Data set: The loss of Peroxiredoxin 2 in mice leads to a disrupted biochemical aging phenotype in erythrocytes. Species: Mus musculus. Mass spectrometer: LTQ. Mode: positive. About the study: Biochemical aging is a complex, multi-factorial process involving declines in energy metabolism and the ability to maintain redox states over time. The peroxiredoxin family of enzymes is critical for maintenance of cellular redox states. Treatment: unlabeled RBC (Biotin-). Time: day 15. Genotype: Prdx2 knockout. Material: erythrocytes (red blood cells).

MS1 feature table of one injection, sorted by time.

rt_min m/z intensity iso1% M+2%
5.78 580.1 1.0e4 - -
5.78 264.2 8.3e3 - -
5.78 637.6 8.2e3 - -
5.78 143.2 8.1e3 - -
5.78 439.4 6.1e4 - -
5.78 349.3 1.9e4 - -
5.78 568.1 1.5e4 - -
5.78 243.1 1.4e4 - -
5.78 586.5 1.3e4 - -
5.78 678.5 1.2e4 - -
5.78 910.2 7.8e3 - -
5.79 414.1 2.6e4 - -
5.79 495.6 1.9e4 - -
5.79 225.2 1.4e4 - -
5.79 512.3 1.2e4 - -
5.79 153.1 1.2e4 - -
5.79 917.5 1.1e4 - -
5.79 276.2 1.1e4 - -
5.79 237.2 1.0e4 - -
5.79 381.1 1.0e4 - -
5.79 551.6 8.0e3 - -
5.80 103.2 2.2e4 - -
5.80 953.0 1.7e4 - -
5.80 607.9 1.6e4 - -
5.80 247.3 1.2e4 - -
5.80 444.6 9.6e3 - -
5.80 266.2 9.0e3 - -
5.81 526.0 5.4e4 34 -
5.81 467.2 4.9e4 32 -
5.81 200.2 3.5e4 - -
5.81 361.3 2.5e4 - -
5.81 800.3 1.9e4 - -
5.81 158.3 1.6e4 - -
5.81 258.2 1.4e4 - -
5.81 348.2 1.0e4 - -
5.81 870.8 4.5e4 - -
5.81 672.3 2.3e4 27 -
5.81 838.5 2.2e4 - -
5.81 164.1 1.8e4 - -
5.81 220.1 1.4e4 - -
5.81 731.8 1.4e4 - -
5.81 261.4 1.2e4 - -
5.81 690.3 1.0e4 - -
5.81 333.3 1.0e4 - -
5.81 221.2 1.0e4 - -
5.81 260.2 9.3e3 - -
5.81 774.6 9.0e3 - -
5.81 648.3 8.8e3 - -
5.82 869.2 4.0e4 - -
5.82 871.2 2.9e4 68 -
5.82 271.2 2.3e4 - -
5.82 157.2 1.9e4 - -
5.82 887.5 1.4e4 - -
5.82 127.2 1.2e4 - -
5.82 851.3 1.1e4 - -
5.82 192.1 9.9e3 - -
5.82 879.5 8.4e3 - -
5.82 736.4 8.4e3 - -
5.83 853.5 3.1e4 60 -
5.83 538.3 2.6e4 - -
5.83 206.2 2.3e4 - -
5.83 160.4 2.0e4 - -
5.83 827.2 1.4e4 - -
5.83 191.2 1.4e4 - -
5.83 688.5 1.1e4 - -
5.83 265.3 1.1e4 - -
5.83 585.5 1.1e4 - -
5.83 118.9 1.0e4 - -
5.83 289.3 9.8e3 - -
5.83 527.4 9.6e3 - -
5.83 248.2 8.8e3 - -
5.83 733.6 4.0e4 - -
5.83 168.1 3.7e4 - -
5.83 196.1 2.5e4 - -
5.83 502.3 2.4e4 - -
5.83 433.3 2.2e4 - -
5.83 184.2 1.6e4 - -
5.83 183.2 1.6e4 - -
5.83 823.2 1.5e4 - -
5.83 711.4 1.4e4 - -
5.83 178.2 1.4e4 - -
5.83 216.2 1.4e4 - -
5.83 866.8 1.3e4 - -
5.83 254.2 1.3e4 - -
5.83 335.3 1.2e4 - -
5.83 131.2 1.2e4 - -
5.83 902.2 9.8e3 - -
5.83 219.3 8.9e3 - -
5.83 609.6 8.4e3 - -
5.83 638.6 8.4e3 - -
5.83 564.3 8.3e3 - -
5.84 813.5 5.5e4 - -
5.84 897.7 4.8e4 54 -
5.84 234.1 3.0e4 - -
5.84 826.8 2.2e4 - -
5.84 537.4 2.0e4 - -
5.84 604.8 1.9e4 - -
5.84 303.4 1.8e4 - -
5.84 686.3 1.3e4 - -
5.84 293.3 1.2e4 - -
5.84 235.2 1.1e4 - -
5.84 886.3 9.7e3 - -
5.84 550.1 9.2e3 - -
5.84 511.0 7.9e3 - -
5.85 369.5 4.4e4 - -
5.85 375.3 4.2e4 - -
5.85 598.3 2.9e4 - -
5.85 390.4 2.8e4 - -
5.85 129.1 2.3e4 - -
5.85 278.2 2.2e4 - -
5.85 163.1 1.5e4 - -
5.85 748.7 1.1e4 - -
5.85 334.2 1.0e4 - -
5.85 636.5 9.9e3 - -
5.85 912.5 9.6e3 - -
5.85 330.1 3.6e4 - -
5.85 278.4 3.1e4 - -
5.85 883.4 2.2e4 63 -
5.85 148.3 2.2e4 - -
5.85 217.2 2.1e4 - -
5.85 882.4 2.1e4 - -
5.85 212.2 1.7e4 - -
5.85 821.5 1.7e4 - -
5.85 124.1 1.6e4 - -
5.85 298.3 1.5e4 - -
5.85 900.9 1.4e4 - -
5.85 539.3 1.4e4 - -
5.85 350.2 1.3e4 - -
5.85 447.3 1.1e4 - -
5.85 226.2 8.8e3 - -
5.85 729.6 8.8e3 - -
5.86 374.0 5.7e4 - -
5.86 284.4 5.7e4 - -
5.86 205.1 4.2e4 - -
5.86 377.3 3.0e4 - -
5.86 367.3 2.5e4 - -
5.86 434.5 2.5e4 - -
5.86 646.3 2.3e4 - -
5.86 285.3 2.3e4 - -
5.86 554.3 2.0e4 - -
5.86 373.3 2.0e4 - -
5.86 867.2 1.9e4 - -
5.86 756.3 1.7e4 - -
5.86 379.3 1.6e4 - -
5.86 611.0 1.3e4 - -
5.86 777.5 1.1e4 - -
5.86 236.2 1.1e4 - -
5.86 668.1 1.0e4 - -
5.86 444.2 1.0e4 - -
5.86 841.5 9.8e3 - -
5.87 477.9 2.9e4 - -
5.87 675.1 2.8e4 - -
5.87 425.5 2.7e4 - -
5.87 380.2 2.3e4 - -
5.87 239.2 2.1e4 - -
5.87 848.3 1.9e4 - -
5.87 280.2 1.9e4 - -
5.87 286.3 1.7e4 - -
5.87 213.1 1.5e4 - -
5.87 381.4 1.4e4 - -
5.87 515.5 1.4e4 - -
5.87 612.0 1.3e4 - -
5.87 482.5 1.3e4 - -
5.87 277.3 1.2e4 - -
5.87 516.4 1.2e4 - -
5.87 866.2 1.1e4 - -
5.87 735.8 1.0e4 - -
5.87 149.0 3.9e4 - -
5.87 601.5 3.8e4 - -
5.87 436.2 3.1e4 39 -
5.87 624.0 2.4e4 - -
5.87 605.4 2.3e4 - -
5.87 672.7 2.1e4 - -
5.87 189.2 1.9e4 - -
5.87 509.7 1.9e4 - -
5.87 434.1 1.9e4 - -
5.87 403.4 1.8e4 - -
5.87 482.1 1.8e4 - -
5.87 471.4 1.6e4 - -
5.87 190.1 1.5e4 - -
5.87 860.4 1.5e4 - -
5.87 610.0 1.5e4 - -
5.87 170.2 1.3e4 - -
5.87 917.2 1.2e4 52 -
5.87 644.5 1.2e4 - -
5.87 600.4 1.1e4 - -
5.87 145.2 9.3e3 - -
5.87 563.4 9.0e3 - -
5.87 677.3 8.2e3 - -
5.88 744.4 5.0e4 58 -
5.88 376.3 2.7e4 - -
5.88 579.5 2.7e4 58 -
5.88 674.5 2.2e4 - -
5.88 927.6 1.8e4 82 -
5.88 272.2 1.7e4 - -
5.88 625.5 1.7e4 - -
5.88 750.5 1.6e4 - -
5.88 218.2 1.6e4 - -
5.88 838.2 1.6e4 - -
5.88 358.2 1.5e4 - -
